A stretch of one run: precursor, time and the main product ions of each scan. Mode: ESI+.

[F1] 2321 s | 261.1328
261.130:100 259.216:36 244.114:35 220.994:32 191.078:31 259.142:28

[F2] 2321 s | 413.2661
413.262:100 388.243:25 186.100:22 374.178:22 170.998:22 343.198:21 345.209:19 378.312:19 371.178:19 411.241:18 111.082:17 141.011:17 345.257:17 394.229:17 411.159:17 397.299:17 301.141:16 351.276:16

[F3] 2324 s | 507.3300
507.329:100 504.796:22 338.240:16 171.061:16 504.858:16 345.361:15 264.260:15 269.184:15 275.276:14 367.315:14 505.403:14 465.328:14 492.467:13 504.297:13 137.058:13 236.229:12 240.142:12 375.237:12

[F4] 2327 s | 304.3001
304.302:100 247.165:18 178.081:15 223.121:14 212.241:13 213.224:12 289.689:12 167.113:9

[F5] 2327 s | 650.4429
650.447:100 184.073:76 185.082:31 316.873:27 648.436:26 598.370:25 435.309:24 586.497:23 250.172:23 349.204:22 346.233:22 437.232:22 643.406:21 146.160:21 599.474:20 647.440:20 250.840:19 614.869:19

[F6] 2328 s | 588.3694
146.983:100 585.400:79 320.241:73 193.079:63 571.479:59 501.277:58 251.063:56 585.361:56 211.777:53 104.103:52 582.944:49 546.307:47 414.298:46 455.302:43 149.015:42 547.279:42 586.513:42 351.191:41

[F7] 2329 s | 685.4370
685.444:100 243.816:30 263.171:29 529.287:29 330.705:28 195.112:27 683.396:27 525.351:26 584.106:26 317.192:26 216.129:25 227.125:25 368.827:25 441.270:25 584.851:25 612.022:24 466.671:24 528.340:24

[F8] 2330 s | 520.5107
517.362:100 518.330:72 459.154:61 473.240:52 258.151:51 418.200:48 264.302:47 501.392:47 216.977:46 352.279:46 518.459:46 382.302:45 322.179:44 481.237:41 518.363:41 235.129:40 264.273:40 503.308:40

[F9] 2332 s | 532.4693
532.469:100 421.291:61 498.315:50 485.197:44 488.299:44 422.334:43 317.283:42 529.428:42 194.119:40 353.220:40 530.359:39 313.142:35 365.170:34 425.252:34 141.018:33 214.098:33 336.366:33 529.352:32

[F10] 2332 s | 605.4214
605.416:100 603.407:34 357.223:22 602.482:19 285.155:17 561.506:17 498.178:15 366.128:14 536.548:13 364.281:13 535.227:13 210.988:12 402.081:12 468.425:12 177.047:12 463.334:12 538.272:12 563.420:12

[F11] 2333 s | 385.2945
385.289:100 320.152:36 325.211:36 383.310:34 92.869:30 273.032:29 345.243:29 383.279:29 360.205:28 383.296:28 256.260:26 367.331:24 333.081:24 383.407:24 173.127:23 109.098:22 54.998:22 356.025:22

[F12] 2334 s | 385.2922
385.291:100 368.342:30 383.167:28 383.290:24 154.124:23 228.175:19 284.265:19 383.250:17 119.084:16 161.978:16 359.251:15 383.318:15 265.824:12 382.263:12 358.227:11 309.966:6

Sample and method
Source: Mus musculus
MS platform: maXis
This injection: material: brain
Project: Autism MIA mouse model 20140808
